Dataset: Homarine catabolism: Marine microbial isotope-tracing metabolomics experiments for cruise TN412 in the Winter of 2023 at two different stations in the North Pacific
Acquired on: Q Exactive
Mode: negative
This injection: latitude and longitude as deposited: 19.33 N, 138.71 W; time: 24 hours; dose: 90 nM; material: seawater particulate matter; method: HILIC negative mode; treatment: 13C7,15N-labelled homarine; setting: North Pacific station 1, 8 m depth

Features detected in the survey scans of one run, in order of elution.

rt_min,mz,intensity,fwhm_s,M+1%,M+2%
10.68,216.089,1.3e5,11,-,-
10.68,140.046,1.2e5,10,-,-
10.68,210.078,1.1e5,11,-,-
10.68,120.019,1.1e5,12,-,-
10.68,166.062,1.1e5,20,-,-
10.68,135.030,1.0e5,8,-,-
10.68,185.083,1.0e5,10,-,-
10.68,107.037,1.0e5,10,-,-
10.68,164.046,9.9e4,10,-,-
10.68,96.008,9.0e4,9,-,-
10.68,142.040,8.7e4,13,-,-
10.68,174.078,8.7e4,10,-,-
10.68,186.043,8.5e4,11,-,-
10.68,228.089,8.3e4,7,-,-
10.68,193.073,8.1e4,10,-,-
10.68,191.057,7.4e4,9,-,-
10.68,155.035,7.3e4,7,-,-
10.68,176.057,6.9e4,27,-,-
10.68,154.061,6.1e4,7,-,-
10.68,211.073,5.4e4,13,-,-
10.68,241.084,5.3e4,7,-,-
10.68,227.105,4.7e4,9,-,-
10.68,226.110,4.6e4,7,-,-
10.68,158.055,4.5e4,7,-,-
10.70,159.067,3.9e5,11,15,-
10.70,160.051,1.9e5,10,-,-
10.70,111.019,1.5e5,10,-,-
10.70,80.024,1.2e5,7,-,-
10.70,138.030,1.0e5,10,-,-
10.70,139.050,9.1e4,7,-,-
10.70,94.004,9.0e4,10,-,-
10.70,205.073,7.1e4,10,-,-
10.70,110.024,6.6e4,11,-,-
10.70,119.035,6.5e4,21,-,-
10.70,172.070,5.4e4,23,-,-
10.70,121.059,4.5e4,9,-,-
10.77,91.029,4.6e5,5,-,-
10.77,169.098,5.3e4,16,-,-
10.79,289.070,1.0e5,9,-,-
10.79,96.921,7.9e4,55,-,-
10.81,94.924,4.0e5,47,-,-
10.81,61.017,1.6e5,7,-,-
10.82,133.886,4.2e5,44,-,-
10.84,92.959,3.5e5,15,-,-
10.84,118.040,3.3e5,8,-,-
10.88,66.009,4.0e5,4,-,-
10.88,110.035,3.2e5,5,-,-
10.88,108.901,1.0e5,54,-,-
10.88,76.987,9.7e4,6,-,-
10.88,94.004,8.5e4,6,-,-
10.90,93.008,3.0e5,31,-,-
10.90,202.073,1.0e5,6,-,-
10.90,184.062,9.3e4,27,-,-
10.90,219.045,8.1e4,14,-,-
10.90,204.089,5.7e4,22,-,-
10.90,186.043,5.3e4,8,-,-
10.90,188.093,4.5e4,22,-,-
10.93,217.048,2.2e5,12,-,-
10.93,181.071,6.6e4,11,-,-
10.95,229.084,4.2e4,17,-,-
10.96,111.019,1.3e5,23,-,-
10.96,154.017,9.3e4,11,-,-
10.96,107.037,7.4e4,24,-,-
10.96,176.057,4.2e4,16,-,-
10.96,174.025,4.2e4,16,-,-
10.98,66.009,3.1e5,16,-,-
10.98,65.997,3.0e5,15,-,-
10.98,69.008,2.2e5,21,-,-
10.98,172.062,1.8e5,15,-,-
10.98,125.035,1.6e5,16,-,-
10.98,119.024,1.4e5,24,-,-
10.98,173.046,1.2e5,16,-,-
10.98,161.083,1.1e5,11,-,-
10.98,213.089,8.3e4,24,-,-
10.98,174.078,8.1e4,20,-,-
10.98,131.043,7.6e4,10,-,-
10.98,119.060,7.6e4,26,-,-
10.98,119.035,5.5e4,17,-,-
10.98,184.028,4.3e4,17,-,-
10.99,214.081,5.9e4,13,-,-
11.01,213.074,6.3e4,14,-,-
11.03,248.053,1.0e5,56,-,-
11.03,191.056,7.7e4,12,-,-
11.04,167.020,7.9e4,10,-,-
11.04,100.003,4.3e4,39,-,-
11.06,130.040,4.8e5,23,-,-
11.06,118.040,3.9e5,23,-,-
11.06,89.013,1.9e5,25,-,-
11.07,160.841,2.5e5,4,-,-
11.07,162.838,2.2e5,4,-,-
11.07,195.810,1.6e5,7,-,-
11.07,94.040,5.5e4,19,-,-
11.07,117.020,5.3e4,8,-,-
11.10,110.035,2.5e5,15,-,-
11.10,245.043,1.3e5,9,-,-
11.10,135.029,1.2e5,8,-,-
11.10,178.061,6.0e4,19,-,-
11.12,132.039,4.2e4,45,-,-
11.15,101.060,5.9e4,6,-,-
11.15,97.972,5.4e4,30,-,-
